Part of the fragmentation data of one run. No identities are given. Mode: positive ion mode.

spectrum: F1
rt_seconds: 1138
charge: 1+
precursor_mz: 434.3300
mz: [322.8942, 328.3689, 333.2315, 334.2341, 345.2488, 346.2874, 363.2465, 364.2381, 378.1624, 403.3189, 404.3143, 415.3387, 416.3027, 417.2465, 434.3295]
intensity: [15, 22, 999, 564, 18, 18, 667, 381, 17, 120, 138, 153, 243, 39, 458]

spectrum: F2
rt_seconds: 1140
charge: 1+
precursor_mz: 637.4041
mz: [188.0164, 203.0561, 219.1287, 259.1225, 260.1201, 379.2267, 419.3004, 581.3700, 582.3739, 619.4410]
intensity: [29, 89, 13, 999, 60, 22, 11, 166, 15, 12]

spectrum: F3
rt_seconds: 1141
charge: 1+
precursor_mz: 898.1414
mz: [339.9563, 496.0997, 524.0979, 524.7380, 542.0967, 881.0704]
intensity: [119, 19, 999, 33, 90, 107]

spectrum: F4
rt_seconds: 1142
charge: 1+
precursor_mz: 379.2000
mz: [116.0971, 236.2857, 243.2952, 283.0275, 315.2287, 316.0960, 343.2207, 351.2034, 379.1973]
intensity: [38, 45, 39, 44, 46, 35, 232, 52, 999]

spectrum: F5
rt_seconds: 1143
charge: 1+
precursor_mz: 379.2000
mz: [133.1352, 195.0673, 196.0584, 219.1082, 267.0901, 272.2766, 304.2108, 305.1670, 309.1265, 315.2158, 319.1736, 323.1459, 333.2066, 337.2698, 343.2119, 344.1720, 346.1607, 347.1701, 351.1720, 360.2569, 361.2419, 362.2530]
intensity: [22, 48, 40, 62, 31, 22, 28, 19, 23, 19, 23, 999, 55, 22, 303, 40, 110, 243, 135, 40, 354, 51]

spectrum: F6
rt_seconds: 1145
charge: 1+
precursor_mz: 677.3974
mz: [184.1025, 399.2796, 604.3578, 607.4588, 617.4462, 621.4572, 631.4343, 641.4338, 647.4075, 659.3837, 660.4429, 661.3494]
intensity: [34, 16, 27, 20, 753, 24, 18, 20, 37, 98, 999, 18]

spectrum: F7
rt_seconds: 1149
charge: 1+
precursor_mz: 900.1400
mz: [339.9753, 340.9969, 341.9853, 496.1484, 498.1379, 524.1292, 525.0989, 526.1278, 542.1490, 543.2863, 544.1561, 639.5664, 640.5678, 715.6390, 881.8580, 883.0132]
intensity: [94, 45, 65, 24, 34, 716, 253, 999, 79, 22, 74, 14, 37, 11, 26, 332]

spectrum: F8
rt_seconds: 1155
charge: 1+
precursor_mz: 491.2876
mz: [165.0695, 183.0420, 193.1187, 221.1163, 239.1313, 379.1435, 385.3096, 389.2338, 391.2295, 399.2241, 407.2291, 417.2120, 421.2629, 434.3682, 435.2290, 445.3214, 447.3045, 455.3023, 463.3016, 473.2595, 474.2368, 482.6777]
intensity: [19, 104, 180, 380, 271, 16, 18, 30, 36, 38, 20, 264, 26, 18, 999, 20, 165, 188, 22, 774, 20, 33]

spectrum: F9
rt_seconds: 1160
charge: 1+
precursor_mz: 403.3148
mz: [143.0358, 144.0592, 233.1440, 251.1349, 303.2061, 311.2342, 315.2089, 315.8573, 321.2033, 329.1380, 333.2255, 343.2258, 347.1391, 357.2262, 367.2104, 373.3453, 375.3423, 385.2474, 386.1515, 403.3098]
intensity: [20, 10, 16, 309, 97, 19, 465, 22, 42, 36, 999, 63, 105, 15, 21, 13, 12, 254, 15, 321]

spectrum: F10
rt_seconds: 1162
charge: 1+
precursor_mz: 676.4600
mz: [107.0143, 110.9208, 119.0846, 120.0878, 133.0639, 184.0719, 227.7887, 255.2167, 265.9545, 291.0667, 301.0318, 310.9343, 510.9241, 523.4388, 529.3098, 529.6862, 531.1288, 543.4186, 652.9675, 676.4553]
intensity: [36, 33, 920, 188, 82, 999, 44, 39, 39, 42, 43, 46, 41, 39, 60, 40, 50, 41, 40, 93]

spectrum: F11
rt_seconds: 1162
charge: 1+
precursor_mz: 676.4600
mz: [184.0309, 259.1752, 279.0722, 477.2214, 528.3586, 529.3376, 545.2898, 546.3216, 547.3466, 563.2499, 564.2808, 584.6582, 585.4041, 602.2830, 603.3729, 604.7144, 620.2892, 640.4899, 641.4578, 658.6279, 659.4600, 660.4495]
intensity: [140, 22, 19, 24, 14, 25, 130, 543, 440, 52, 227, 20, 111, 425, 999, 14, 23, 15, 250, 239, 776, 16]

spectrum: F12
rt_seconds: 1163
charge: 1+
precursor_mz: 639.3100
mz: [219.1726, 259.1678, 260.1710, 337.0208, 338.0247, 339.0267, 393.0828, 394.0867, 395.0890, 421.2555, 469.1145, 470.1184, 471.1198, 525.1762, 526.1800, 527.1825, 527.2966, 581.2384, 582.2422, 583.2451, 583.3578, 639.3080]
intensity: [627, 41, 41, 91, 75, 30, 121, 157, 84, 30, 33, 83, 58, 128, 500, 471, 109, 92, 778, 999, 188, 82]

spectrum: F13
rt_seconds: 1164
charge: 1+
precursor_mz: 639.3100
mz: [526.2608, 527.3254, 581.4472, 582.3483, 583.2690]
intensity: [31, 33, 138, 999, 485]

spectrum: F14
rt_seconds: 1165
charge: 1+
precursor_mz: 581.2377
mz: [147.1163, 189.1630, 219.1735, 227.0460, 239.0459, 240.0492, 283.1085, 295.1082, 337.0225, 338.0259, 393.0844, 394.0880, 413.0533, 469.1155, 470.1193, 525.1785, 526.1816, 527.1861, 527.3002, 581.2402]
intensity: [83, 21, 35, 14, 104, 11, 14, 46, 453, 50, 535, 79, 30, 365, 75, 999, 260, 18, 14, 757]

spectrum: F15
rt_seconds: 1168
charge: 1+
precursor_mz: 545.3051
mz: [137.0807, 183.1299, 197.1885, 207.0420, 209.2198, 210.1788, 235.0558, 253.1005, 291.1490, 309.1351, 323.2246, 433.1998, 471.2724, 475.3463, 485.3249, 489.2648, 509.3562, 510.4821, 517.3273, 527.3151, 528.3784, 529.2372]
intensity: [17, 31, 17, 31, 43, 29, 37, 50, 32, 58, 59, 44, 105, 16, 106, 397, 32, 48, 77, 999, 795, 32]

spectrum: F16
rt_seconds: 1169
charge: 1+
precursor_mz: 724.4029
mz: [361.2418, 364.2442, 441.4610, 457.3190, 539.5072, 573.3737, 583.5009, 600.5682, 626.6213, 637.3938, 664.3743, 668.4722, 675.5589, 680.3229, 681.4529, 688.2267, 689.3505, 690.5612, 694.5307, 706.4523, 707.5254, 716.0605]
intensity: [229, 999, 30, 44, 82, 33, 22, 42, 56, 95, 57, 79, 50, 27, 36, 35, 64, 48, 43, 424, 400, 24]

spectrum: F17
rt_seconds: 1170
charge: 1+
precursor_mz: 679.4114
mz: [401.1979, 619.4133, 661.4650, 662.4797]
intensity: [203, 102, 637, 999]

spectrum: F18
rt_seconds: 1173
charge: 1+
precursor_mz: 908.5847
mz: [283.0306, 534.0277, 540.0718, 631.5811, 637.3436, 647.4267, 648.6528, 650.5853, 659.4421, 753.1561, 772.4635, 774.3937, 800.5158, 816.3953, 848.6521, 850.7103, 852.5574, 864.2957, 873.4489, 878.6201, 890.6973, 891.6038]
intensity: [192, 165, 165, 114, 233, 159, 734, 120, 173, 116, 141, 125, 107, 212, 160, 108, 213, 140, 199, 262, 999, 533]

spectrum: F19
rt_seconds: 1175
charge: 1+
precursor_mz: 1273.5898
mz: [469.3240, 525.1789, 581.2526, 637.3344, 638.1821]
intensity: [12, 153, 363, 999, 26]

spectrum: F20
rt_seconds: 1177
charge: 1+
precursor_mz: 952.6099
mz: [421.2546, 465.4072, 501.3215, 637.5797, 665.4646, 734.3902, 762.4409, 816.5493, 834.4158, 836.5517, 837.4183, 839.4332, 867.6268, 906.6241, 908.5028, 916.5555, 917.3520, 917.9640, 923.5000, 934.5717, 935.7394, 938.3676]
intensity: [139, 140, 139, 119, 156, 145, 127, 323, 141, 177, 115, 125, 338, 265, 214, 139, 217, 148, 198, 999, 789, 120]

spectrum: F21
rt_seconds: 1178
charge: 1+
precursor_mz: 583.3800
mz: [203.1367, 219.1381, 365.1552, 454.0780, 471.1565, 510.2628, 525.2852, 526.2171, 527.2144, 528.1800, 565.2228, 566.3031]
intensity: [12, 674, 12, 14, 20, 15, 12, 172, 999, 15, 13, 14]

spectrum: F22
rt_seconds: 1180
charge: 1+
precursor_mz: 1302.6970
mz: [551.3702, 560.3498, 828.6935, 844.3585, 884.4428, 988.6097, 997.4425, 1061.6624, 1152.4701, 1156.6882, 1171.9138, 1204.6202, 1213.6090, 1240.5942, 1243.0497, 1256.6370, 1266.8734, 1267.7041, 1270.4952, 1283.7374, 1284.8019, 1285.6318]
intensity: [283, 446, 504, 316, 257, 632, 563, 603, 341, 231, 451, 406, 282, 311, 394, 804, 352, 746, 385, 224, 999, 463]

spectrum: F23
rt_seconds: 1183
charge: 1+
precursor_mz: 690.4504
mz: [184.0180, 342.0565, 505.2616, 543.3151, 547.3907, 549.4312, 561.2831, 562.4503, 569.4650, 592.3511, 599.3539, 617.2759, 617.9141, 618.6236, 631.4439, 637.9306, 655.4296, 660.6002, 672.3865, 673.3401, 674.0842, 681.6292]
intensity: [38, 10, 86, 75, 11, 28, 826, 12, 31, 16, 190, 999, 31, 11, 11, 11, 83, 11, 106, 257, 13, 179]

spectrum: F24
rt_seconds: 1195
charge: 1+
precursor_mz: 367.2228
mz: [213.0101, 255.0769, 269.1022, 283.1401, 297.1197, 309.1713, 311.1485, 312.2194, 325.1779, 331.2474, 335.2363, 339.2158, 349.2447, 350.2781]
intensity: [15, 177, 14, 24, 33, 11, 999, 18, 37, 16, 18, 150, 112, 18]

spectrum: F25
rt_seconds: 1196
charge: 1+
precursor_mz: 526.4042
mz: [195.0731, 211.0513, 239.0635, 267.1269, 296.1643, 326.1671, 327.2043, 341.2786, 344.2013, 345.1850, 365.1695, 385.2517, 469.1758, 470.1321, 471.1753, 482.3880, 483.2540, 507.3340, 508.3420, 509.3790]
intensity: [23, 56, 11, 49, 13, 78, 11, 16, 999, 30, 23, 170, 47, 200, 61, 16, 11, 10, 142, 112]

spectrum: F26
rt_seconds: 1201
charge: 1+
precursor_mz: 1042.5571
mz: [289.1167, 475.2866, 493.2574, 494.4615, 573.2944, 737.3919, 741.4917, 759.3860, 777.4344, 778.1538, 817.5208, 857.4844, 909.6767, 927.5178, 1024.6672, 1025.6285]
intensity: [184, 12, 479, 10, 162, 35, 16, 13, 999, 12, 21, 321, 42, 62, 12, 108]

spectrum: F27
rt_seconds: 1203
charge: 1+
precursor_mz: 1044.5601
mz: [289.1547, 290.1541, 493.2650, 494.2768, 495.3465, 573.4012, 574.4374, 575.3884, 739.4355, 761.4173, 777.4802, 778.4524, 779.4662, 857.6085, 858.5017, 859.5354, 910.6217, 911.5563, 929.6479, 1008.4449, 1026.5016, 1027.5807]
intensity: [121, 99, 293, 386, 197, 75, 133, 141, 30, 31, 187, 627, 999, 41, 132, 394, 34, 34, 60, 34, 99, 251]

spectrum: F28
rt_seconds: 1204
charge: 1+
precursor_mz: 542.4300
mz: [139.0417, 149.1553, 150.0710, 151.0851, 167.1167, 195.0704, 196.0753, 197.0842, 281.1352, 282.1383, 283.1432, 358.2047, 359.2003, 360.2292, 367.1776, 493.4599, 494.4135, 497.4683, 523.4200, 524.4415, 525.3555]
intensity: [33, 50, 33, 42, 36, 528, 382, 67, 858, 999, 271, 341, 574, 221, 41, 62, 38, 34, 71, 75, 73]

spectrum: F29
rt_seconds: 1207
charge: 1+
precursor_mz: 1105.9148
mz: [262.1475, 428.7569, 523.4737, 776.5304, 847.6735, 921.4876, 996.7176, 1026.5037, 1028.4468, 1032.5890, 1033.5724, 1042.4485, 1043.5790, 1045.5276, 1047.5586, 1048.6696, 1050.5780, 1060.6561, 1070.7025, 1071.7391, 1087.7924, 1088.6978]
intensity: [458, 272, 223, 245, 261, 285, 339, 290, 308, 266, 242, 458, 279, 442, 573, 988, 312, 315, 775, 238, 999, 841]

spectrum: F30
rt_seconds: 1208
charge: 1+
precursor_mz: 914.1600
mz: [340.0663, 341.0558, 342.0273, 510.1270, 512.2081, 538.1315, 539.1387, 540.1425, 541.0673, 556.1199, 557.1083, 558.2343, 654.5981, 878.6205, 895.6420, 897.0348, 897.7286]
intensity: [95, 19, 69, 11, 14, 646, 283, 999, 17, 67, 23, 88, 15, 17, 23, 251, 18]

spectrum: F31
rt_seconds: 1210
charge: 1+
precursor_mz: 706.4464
mz: [183.9803, 184.9374, 441.3316, 521.2957, 559.2928, 565.5023, 571.6078, 577.2398, 578.2958, 580.3160, 608.5569, 615.3262, 632.4712, 633.4880, 646.4751, 650.3140, 670.4672, 671.4358, 676.3825, 688.4118, 689.4779, 697.0608]
intensity: [779, 29, 32, 205, 160, 114, 39, 999, 31, 38, 38, 113, 35, 140, 33, 49, 43, 174, 52, 410, 485, 44]

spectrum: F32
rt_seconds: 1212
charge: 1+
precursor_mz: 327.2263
mz: [133.0290, 135.0239, 175.0252, 197.2324, 215.1006, 239.1713, 243.0895, 245.1943, 251.0359, 253.1307, 257.2013, 261.2945, 267.2143, 269.2218, 271.1108, 281.2159, 283.1676, 285.1894, 291.1418, 299.2455, 309.1943, 310.1977]
intensity: [47, 58, 31, 21, 40, 22, 31, 36, 207, 65, 40, 23, 92, 22, 559, 67, 24, 58, 45, 74, 999, 62]

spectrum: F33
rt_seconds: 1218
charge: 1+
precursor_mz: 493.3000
mz: [135.0205, 184.0224, 209.1162, 324.1888, 325.1616, 362.1838, 363.1502, 379.1643, 380.1502, 381.1570, 418.2760, 419.2244, 423.3105, 435.2567, 436.2461, 437.2262, 437.8294, 455.3062, 475.3193, 476.3093]
intensity: [11, 39, 13, 37, 25, 11, 15, 10, 41, 52, 22, 35, 12, 28, 346, 999, 47, 11, 37, 31]

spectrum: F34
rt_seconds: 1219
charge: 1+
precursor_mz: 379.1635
mz: [137.0705, 155.0492, 165.0834, 239.1084, 251.0870, 253.1844, 267.0635, 277.0877, 297.1447, 305.1124, 309.0959, 319.1663, 321.2494, 323.1102, 324.0642, 333.1729, 343.1741, 347.1797, 351.2267, 360.3498, 361.2158, 362.3084]
intensity: [16, 13, 40, 13, 87, 16, 43, 13, 28, 115, 213, 75, 22, 999, 16, 46, 82, 23, 19, 20, 433, 16]

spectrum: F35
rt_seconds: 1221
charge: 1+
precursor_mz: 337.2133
mz: [149.0437, 179.1284, 201.1383, 225.0886, 226.1743, 235.2475, 240.2410, 241.1481, 245.2466, 253.1536, 263.1989, 267.1475, 277.2627, 281.1204, 282.1667, 301.2717, 302.2829, 309.1727, 318.3349, 319.2739, 320.2969, 323.2776]
intensity: [13, 11, 19, 17, 12, 12, 12, 18, 18, 15, 18, 17, 11, 999, 17, 125, 77, 29, 33, 423, 231, 26]

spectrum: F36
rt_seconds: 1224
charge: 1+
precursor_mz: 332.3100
mz: [86.0864, 88.0548, 118.0306, 122.0578, 234.8884, 236.1284, 240.2200, 261.2107, 262.2309, 270.2870, 271.2155, 275.2426, 276.0830, 284.2962, 285.3017, 288.3007, 290.3045, 296.2008, 313.2853, 314.2954, 315.1996, 332.3123]
intensity: [7, 14, 10, 227, 6, 18, 21, 9, 6, 32, 9, 6, 10, 186, 5, 6, 5, 9, 17, 158, 19, 999]

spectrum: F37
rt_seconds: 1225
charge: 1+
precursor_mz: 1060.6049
mz: [251.2756, 265.2323, 327.2762, 535.4362, 549.3635, 609.4901, 741.5504, 777.5322, 779.5125, 819.4997, 820.5764, 833.5116, 834.6210, 875.4066, 942.1928, 947.1743, 973.7342, 975.5505, 1025.6008, 1029.1775, 1042.8252, 1043.6960]
intensity: [70, 85, 23, 207, 319, 34, 30, 63, 24, 893, 27, 999, 38, 50, 19, 24, 21, 20, 29, 22, 68, 254]

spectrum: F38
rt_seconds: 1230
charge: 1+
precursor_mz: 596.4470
mz: [140.9885, 209.0531, 237.0508, 270.2461, 281.0989, 282.1035, 286.2505, 293.1546, 304.3206, 337.1855, 338.1971, 348.1565, 398.2646, 414.2325, 415.2459, 455.3346, 510.4981, 527.1910, 540.4332, 566.3649, 578.3656, 579.3241]
intensity: [31, 15, 57, 14, 196, 11, 24, 42, 32, 999, 61, 11, 13, 316, 22, 29, 26, 15, 19, 20, 106, 46]

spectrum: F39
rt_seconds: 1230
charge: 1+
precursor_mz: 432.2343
mz: [98.9834, 179.0667, 221.1496, 249.1436, 250.1478, 261.1441, 270.2767, 279.1541, 280.1581, 288.2864, 321.2367, 331.2211, 332.2231, 349.2318, 350.2336, 361.2398, 361.2670, 375.2052, 376.2084, 396.2642, 403.3142, 404.3187]
intensity: [72, 66, 38, 173, 39, 105, 194, 443, 93, 51, 74, 211, 100, 296, 86, 57, 60, 497, 999, 41, 311, 112]

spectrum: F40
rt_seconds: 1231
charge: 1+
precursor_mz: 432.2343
mz: [270.2211, 273.2412, 279.1478, 280.2216, 288.3391, 289.1143, 316.3429, 320.8578, 321.9803, 322.9909, 331.2224, 349.3258, 361.2314, 362.1995, 375.1974, 376.2086, 396.2484, 403.2937, 404.4038, 413.3564, 414.2795, 415.2391]
intensity: [89, 68, 327, 90, 39, 195, 39, 151, 40, 121, 81, 76, 207, 135, 679, 999, 45, 183, 97, 61, 335, 616]

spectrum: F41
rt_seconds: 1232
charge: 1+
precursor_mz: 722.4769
mz: [177.0384, 177.9153, 184.0544, 221.0422, 247.2564, 255.1282, 291.2165, 309.1793, 335.3176, 353.2898, 359.3653, 364.3253, 537.4148, 579.4019, 661.8215, 662.4769, 666.4565, 686.5317, 687.5167, 704.4930, 705.5071, 713.7521]
intensity: [999, 31, 15, 33, 17, 13, 73, 22, 31, 16, 11, 30, 17, 27, 21, 102, 12, 17, 11, 68, 378, 15]

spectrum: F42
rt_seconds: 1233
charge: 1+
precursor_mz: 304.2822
mz: [74.0862, 118.1246, 122.0492, 135.0682, 149.0781, 163.2061, 177.0986, 233.2163, 234.1668, 242.2573, 247.2005, 248.1311, 249.0856, 256.2594, 258.2692, 260.1921, 262.2264, 269.2935, 276.0239, 285.2502, 286.2386, 287.2340]
intensity: [88, 46, 723, 78, 36, 68, 41, 58, 60, 47, 59, 78, 156, 999, 146, 40, 75, 88, 78, 112, 852, 625]

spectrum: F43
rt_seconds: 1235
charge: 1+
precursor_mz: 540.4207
mz: [115.1075, 125.0554, 139.0399, 149.0498, 151.0916, 167.0573, 195.0736, 196.0504, 237.0960, 253.1592, 270.2958, 281.1335, 282.0595, 286.2332, 304.2632, 340.1958, 358.2089, 451.2362, 492.3939, 496.4797, 522.3962, 523.4158]
intensity: [14, 10, 28, 41, 37, 55, 456, 16, 17, 15, 22, 999, 42, 12, 43, 18, 302, 14, 43, 37, 134, 548]

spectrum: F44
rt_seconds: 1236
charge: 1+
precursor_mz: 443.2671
mz: [155.0726, 270.2417, 288.2670, 289.2935, 316.3344, 317.2245, 330.1097, 331.2159, 341.2127, 359.2578, 368.2475, 369.2128, 373.1939, 386.2247, 387.2010, 388.2111, 397.2426, 407.3091, 415.3324, 424.3711, 425.3059, 426.2415]
intensity: [19, 21, 100, 24, 20, 18, 21, 32, 19, 27, 21, 45, 28, 52, 999, 148, 22, 27, 20, 27, 276, 46]

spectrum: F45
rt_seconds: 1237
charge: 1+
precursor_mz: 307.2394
mz: [145.0703, 195.0926, 201.1433, 209.1666, 233.1724, 249.1368, 251.0855, 251.9814, 289.2182, 290.2287]
intensity: [195, 153, 611, 10, 14, 30, 999, 15, 70, 16]

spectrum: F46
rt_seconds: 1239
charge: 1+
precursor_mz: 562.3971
mz: [210.2097, 303.1511, 322.1944, 335.3159, 336.2381, 352.3547, 353.2945, 364.3491, 380.2473, 390.2352, 419.2084, 421.3252, 426.3398, 461.2953, 475.0106, 503.2458, 506.3983, 526.3885, 527.4158, 544.3708, 545.4663, 553.6678]
intensity: [54, 314, 63, 73, 115, 561, 999, 61, 386, 306, 63, 106, 66, 120, 163, 157, 124, 73, 145, 726, 668, 118]

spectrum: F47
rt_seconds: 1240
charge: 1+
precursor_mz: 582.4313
mz: [195.0414, 281.1242, 321.2547, 322.1989, 323.1777, 340.1805, 397.3510, 399.2824, 400.2079, 441.2924, 477.3270, 496.4160, 497.4059, 522.2905, 525.2130, 526.2158, 527.1924, 546.5954, 547.4337, 564.3704, 565.3475, 573.3745]
intensity: [71, 183, 34, 50, 52, 19, 199, 19, 63, 38, 58, 785, 77, 22, 100, 717, 77, 19, 24, 999, 129, 24]

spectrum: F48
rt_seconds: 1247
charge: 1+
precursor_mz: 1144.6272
mz: [289.2813, 325.2922, 573.4368, 595.3774, 609.3134, 741.4100, 761.6158, 777.5235, 839.5775, 857.5236, 879.5963, 909.4835, 931.3926, 935.0328, 1011.6987, 1029.6246, 1057.0096, 1059.5690, 1109.1351, 1109.7352, 1126.7854, 1127.6992]
intensity: [44, 56, 54, 176, 52, 88, 37, 57, 119, 352, 358, 107, 28, 24, 48, 100, 32, 32, 70, 36, 123, 999]

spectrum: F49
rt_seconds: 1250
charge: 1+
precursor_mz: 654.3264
mz: [183.9622, 259.2075, 291.2604, 341.3000, 369.2661, 469.3646, 510.3262, 511.2258, 520.3475, 594.4799, 597.2738, 598.2754, 599.2900, 608.4899, 619.4167, 624.4986, 635.7014, 636.6243, 637.3209, 645.6741]
intensity: [10, 13, 13, 20, 16, 15, 11, 20, 19, 10, 39, 70, 42, 17, 27, 14, 22, 108, 999, 10]

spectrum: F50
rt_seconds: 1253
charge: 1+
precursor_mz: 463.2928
mz: [333.1373, 351.1439, 389.2075, 389.8218, 407.2375, 417.3077, 427.3088, 445.2686, 445.9316, 463.2985]
intensity: [33, 44, 640, 31, 999, 11, 13, 551, 23, 27]

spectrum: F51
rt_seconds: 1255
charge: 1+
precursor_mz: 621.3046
mz: [415.1313, 565.2779, 566.2591, 603.4474, 604.4461]
intensity: [17, 999, 263, 32, 10]

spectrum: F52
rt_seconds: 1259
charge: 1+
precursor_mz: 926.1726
mz: [339.9432, 524.1882, 534.1387, 552.1134, 552.7234, 570.1096, 665.4886, 666.5022, 909.0693]
intensity: [87, 30, 15, 999, 37, 116, 40, 29, 110]

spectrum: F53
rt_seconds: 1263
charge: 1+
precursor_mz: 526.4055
mz: [211.0341, 267.1281, 270.2381, 326.2495, 327.1830, 341.2843, 344.1755, 345.2596, 383.1841, 385.2780, 421.2799, 469.1421, 470.2004, 471.2049, 478.4014, 480.4024, 482.4131, 483.3242, 490.4088, 507.4268, 508.3627, 509.3824]
intensity: [911, 452, 121, 71, 71, 108, 613, 70, 231, 615, 78, 66, 280, 109, 134, 86, 188, 82, 64, 96, 999, 854]

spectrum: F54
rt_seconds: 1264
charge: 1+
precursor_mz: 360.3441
mz: [122.1156, 227.2626, 233.2102, 234.1361, 248.1313, 256.2938, 270.3056, 276.1926, 286.3040, 290.2369, 298.2762, 299.3293, 302.2355, 304.2659, 305.1729, 312.3511, 314.2152, 315.2545, 324.3818, 325.3644, 342.2290, 343.2121]
intensity: [51, 16, 16, 30, 13, 17, 42, 12, 16, 11, 277, 30, 15, 999, 49, 16, 28, 19, 28, 11, 352, 89]

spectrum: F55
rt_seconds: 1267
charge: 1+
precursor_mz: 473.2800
mz: [151.1128, 163.1131, 298.2871, 311.1289, 323.1263, 361.1629, 365.1897, 373.1978, 389.2438, 391.1997, 399.1999, 403.1936, 417.1957, 417.8047, 437.2650, 455.2705]
intensity: [29, 36, 15, 382, 76, 19, 25, 19, 999, 14, 97, 23, 285, 11, 20, 286]

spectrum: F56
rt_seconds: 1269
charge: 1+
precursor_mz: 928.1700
mz: [340.0202, 341.0542, 341.9858, 524.2978, 526.2274, 536.2300, 552.1409, 553.1428, 554.1600, 555.2338, 570.1990, 571.0982, 572.1942, 667.6293, 668.5097, 867.7522, 892.4612, 909.7558, 910.5538, 911.1852]
intensity: [87, 12, 43, 28, 24, 18, 721, 286, 999, 13, 69, 12, 95, 49, 41, 14, 11, 31, 79, 137]

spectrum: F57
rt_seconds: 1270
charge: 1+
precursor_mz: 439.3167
mz: [233.1344, 234.0878, 284.2915, 285.2393, 327.1762, 337.2455, 353.2545, 355.1909, 364.2347, 365.2162, 369.2039, 383.2457, 384.2675, 393.2805, 395.2675, 397.2172, 401.3194, 403.3257, 411.2395, 420.3158, 421.3030, 422.3213]
intensity: [661, 44, 38, 52, 103, 30, 214, 64, 35, 819, 37, 999, 77, 57, 51, 56, 97, 135, 85, 121, 564, 126]

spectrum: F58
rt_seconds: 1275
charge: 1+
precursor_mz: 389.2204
mz: [129.0035, 137.0168, 241.1062, 263.0959, 269.2560, 270.2457, 298.3381, 299.2894, 315.1708, 319.2370, 329.1919, 332.2769, 333.1580, 343.1962, 345.1150, 351.2347, 353.2575, 361.2708, 370.3064, 371.2188, 372.1520, 389.2193]
intensity: [261, 59, 67, 72, 102, 130, 163, 57, 540, 68, 48, 655, 968, 98, 77, 59, 99, 71, 107, 600, 105, 999]

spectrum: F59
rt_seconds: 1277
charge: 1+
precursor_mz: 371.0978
mz: [91.0568, 149.0437, 167.0539, 226.2512, 257.1152, 259.0951, 266.9967, 268.9761, 281.0502, 285.0074, 285.1808, 297.1457, 299.0591, 313.1776, 315.1132, 315.1569, 339.0354, 343.2593, 353.2454, 355.0668, 371.0960]
intensity: [124, 24, 11, 11, 31, 10, 55, 75, 23, 999, 20, 10, 48, 183, 13, 156, 22, 14, 24, 391, 14]

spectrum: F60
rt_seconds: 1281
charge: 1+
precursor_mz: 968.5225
mz: [289.1454, 419.2722, 493.3330, 569.5037, 573.4240, 584.2125, 703.4003, 704.4820, 759.5283, 817.5443, 820.3662, 835.4727, 853.5855, 857.5765, 893.5161, 895.5743, 912.5872, 915.4863, 919.8864, 933.6022, 950.5637, 951.5535]
intensity: [95, 104, 94, 49, 190, 34, 999, 43, 61, 280, 29, 39, 92, 476, 29, 68, 26, 26, 24, 70, 171, 565]

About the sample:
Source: Homo sapiens
Instrument: LTQ Orbitrap Velos
Preparation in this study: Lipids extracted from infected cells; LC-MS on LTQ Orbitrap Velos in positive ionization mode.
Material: cells
Time: 24 h post-infection
Method: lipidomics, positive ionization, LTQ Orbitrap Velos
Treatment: icSARS-CoV infection
Strain: 2B4
Dose: MOI 5
Data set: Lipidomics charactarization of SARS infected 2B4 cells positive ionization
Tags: proteomics
